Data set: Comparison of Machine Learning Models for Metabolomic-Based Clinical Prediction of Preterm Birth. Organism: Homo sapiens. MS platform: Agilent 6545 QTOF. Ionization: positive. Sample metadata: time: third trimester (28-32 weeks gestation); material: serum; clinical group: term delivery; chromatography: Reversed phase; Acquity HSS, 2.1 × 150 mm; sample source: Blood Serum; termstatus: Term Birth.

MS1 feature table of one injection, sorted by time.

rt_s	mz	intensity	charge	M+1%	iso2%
50	940.815	7.8e2	-	-	-
50	812.830	5.6e2	-	-	-
50	244.923	5.1e2	-	-	-
50	880.817	4.8e2	-	-	-
50	642.861	4.7e2	-	-	-
50	159.967	4.4e2	-	-	-
50	737.355	3.7e2	-	-	-
50	669.370	3.3e2	-	-	-
51	650.847	9.8e2	-	-	-
51	786.822	7.6e2	-	-	-
51	744.844	7.2e2	-	-	-
51	846.822	4.5e2	-	-	-
51	914.809	3.3e2	-	-	-
51	704.865	3.3e2	-	-	-
51	718.835	9.6e2	-	-	-
51	710.848	7.8e2	-	-	-
51	454.202	7.6e2	-	-	-
51	106.951	7.5e2	-	-	-
51	778.835	5.5e2	-	-	-
51	582.861	8.2e2	-	-	-
51	854.810	6.4e2	-	-	-
51	990.783	3.5e2	-	-	-
52	688.015	6.2e2	-	-	-
52	327.013	5.8e2	-	-	-
52	269.993	9.2e2	-	-	-
52	432.042	4.2e2	-	-	-
52	60.080	2.9e2	-	-	-
53	198.974	6.3e2	-	-	-
53	302.072	5.1e2	-	-	-
53	300.003	3.0e2	-	-	-
53	164.029	9.7e2	-	-	-
54	82.944	7.8e2	-	-	-
54	96.922	7.2e2	-	-	-
54	60.055	4.8e2	-	-	-
54	203.149	3.6e2	-	-	-
54	354.025	2.9e2	-	-	-
54	198.862	9.1e2	-	-	-
54	320.965	7.9e2	-	-	-
54	374.733	4.5e2	-	-	-
55	196.864	7.2e2	-	-	-
55	129.101	3.7e2	-	-	-
55	398.004	5.1e2	-	-	-
55	150.112	4.6e2	-	-	-
55	231.144	4.4e2	-	-	-
55	371.167	3.8e2	-	-	-
55	154.058	6.0e2	-	-	-
55	365.201	4.6e2	-	-	-
56	328.127	4.4e2	-	-	-
56	304.098	6.9e2	-	-	-
56	337.170	4.2e2	-	-	-
56	196.094	4.1e2	-	-	-
56	263.008	3.7e2	-	-	-
56	231.043	5.3e2	-	-	-
57	237.050	8.2e2	-	-	-
57	331.109	7.8e2	-	-	-
57	148.060	5.0e2	-	-	-
57	219.170	4.8e2	-	-	-
57	260.072	3.0e2	-	-	-
57	275.170	4.7e2	-	-	-
57	198.974	3.5e2	-	-	-
57	358.162	3.5e2	-	-	-
57	100.112	8.1e2	-	-	-
57	134.117	7.4e2	-	-	-
57	287.195	5.5e2	-	-	-
57	226.118	4.6e2	-	-	-
58	245.074	4.3e2	-	-	-
58	244.078	3.3e2	-	-	-
58	177.087	3.0e2	-	-	-
58	129.066	5.5e2	-	-	-
58	176.992	3.8e2	-	-	-
58	90.054	5.9e2	-	-	-
58	288.105	3.6e2	-	-	-
59	126.055	9.5e2	-	-	-
59	194.556	7.4e2	-	-	-
59	306.151	3.8e2	-	-	-
59	234.096	3.6e2	-	-	-
59	188.127	7.4e2	-	-	-
59	142.047	5.7e2	-	-	-
59	332.166	5.2e2	-	-	-
59	266.122	4.8e2	-	-	-
59	291.067	4.7e2	-	-	-
59	276.118	3.0e2	-	-	-
59	214.141	9.7e2	-	-	-
59	143.117	7.0e2	-	-	-
59	102.055	5.0e2	-	-	-
59	108.044	3.6e2	-	-	-
60	156.138	8.5e2	-	-	-
60	234.169	6.2e2	-	-	-
60	299.145	4.0e2	-	-	-
60	208.094	3.8e2	-	-	-
60	155.081	3.5e2	-	-	-
60	424.080	2.8e2	-	-	-
60	210.074	2.8e2	-	-	-
60	134.026	6.9e2	-	-	-
60	219.083	6.2e2	-	-	-
60	104.071	5.7e2	-	-	-
60	218.174	4.9e2	-	-	-
60	93.054	4.5e2	-	-	-
60	240.083	4.3e2	-	-	-
60	157.097	4.2e2	-	-	-
60	154.084	4.0e2	-	-	-
60	197.053	3.4e2	-	-	-
60	245.148	2.7e2	-	-	-
60	172.096	7.9e2	-	-	-
60	190.143	4.7e2	-	-	-
60	176.092	4.7e2	-	-	-
60	126.066	4.1e2	-	-	-
60	205.068	4.0e2	-	-	-
60	98.096	3.8e2	-	-	-
60	213.086	3.6e2	-	-	-
60	211.068	3.2e2	-	-	-
61	128.070	7.5e2	-	-	-
61	172.133	7.3e2	-	-	-
61	98.984	6.2e2	-	-	-
61	113.107	5.4e2	-	-	-
61	204.123	4.9e2	-	-	-
61	162.076	4.0e2	-	-	-
61	219.100	4.0e2	-	-	-
61	84.080	3.3e2	-	-	-
61	191.052	9.4e2	-	-	-
61	102.091	7.6e2	-	-	-
61	247.078	5.3e2	-	-	-
61	123.091	4.9e2	-	-	-
61	281.141	4.1e2	-	-	-
61	139.054	3.8e2	-	-	-
61	232.117	3.7e2	-	-	-
62	217.068	6.8e2	-	-	-
62	187.110	4.0e2	-	-	-
62	120.091	3.3e2	-	-	-
63	347.040	3.3e2	-	-	-
63	194.118	4.0e2	-	-	-
64	173.041	2.5e2	-	-	-
64	170.040	2.2e2	-	-	-
64	140.031	9.3e2	-	-	-
65	224.936	6.0e2	-	-	-
65	114.025	7.9e2	-	-	-
65	202.060	6.1e2	-	-	-
65	184.948	4.8e2	-	-	-
65	157.046	3.5e2	-	-	-
66	149.046	5.3e2	-	-	-
66	194.556	3.7e2	-	-	-
66	100.075	9.3e2	-	-	-
66	104.039	7.9e2	-	-	-
66	166.978	6.2e2	-	-	-
66	226.934	4.3e2	-	-	-
66	120.014	3.0e2	-	-	-
67	229.065	9.2e2	-	-	-
67	133.926	6.6e2	-	-	-
67	286.044	8.2e2	-	-	-
67	81.009	6.0e2	-	-	-
67	107.008	3.5e2	-	-	-
67	90.903	3.2e2	-	-	-
67	120.091	2.9e2	-	-	-
67	139.979	6.3e2	-	-	-
68	137.019	8.3e2	-	-	-
68	172.976	6.5e2	-	-	-
68	113.030	6.0e2	-	-	-
68	85.498	7.2e2	-	-	-
68	169.989	3.8e2	-	-	-
68	174.953	3.7e2	-	-	-
68	166.084	9.0e2	-	-	-
69	191.971	9.5e2	-	-	-
69	224.089	3.4e2	-	-	-
69	204.055	3.0e2	-	-	-
69	112.990	8.9e2	-	-	-
69	163.018	3.6e2	-	-	-
69	136.047	5.0e2	-	-	-
69	943.988	4.3e2	-	-	-
70	160.957	4.2e2	-	-	-
70	67.996	3.7e2	-	-	-
70	145.035	3.3e2	-	-	-
70	265.022	2.7e2	-	-	-
70	198.989	4.9e2	-	-	-
70	140.951	3.0e2	-	-	-
71	158.003	7.9e2	-	-	-
71	194.619	5.9e2	-	-	-
71	96.960	4.6e2	-	-	-
71	142.961	3.2e2	-	-	-
71	130.966	2.7e2	-	-	-
71	182.960	2.5e2	-	-	-
71	186.956	6.8e2	-	-	-
71	104.008	4.0e2	-	-	-
71	69.495	3.6e2	-	-	-
72	87.924	4.2e2	-	-	-
72	91.504	4.0e2	-	-	-
72	112.956	3.7e2	-	-	-
72	167.012	3.2e2	-	-	-
72	186.073	8.9e2	-	-	-
72	219.083	6.4e2	-	-	-
72	161.030	4.2e2	-	-	-
72	289.019	3.7e2	-	-	-
72	313.080	3.1e2	-	-	-
72	130.526	8.2e2	-	-	-
72	333.045	6.0e2	-	-	-
72	186.112	4.2e2	-	-	-
73	311.195	9.1e2	-	-	-
73	214.068	7.7e2	-	-	-
73	149.011	7.2e2	-	-	-
73	190.143	7.1e2	-	-	-
73	184.095	7.0e2	-	-	-
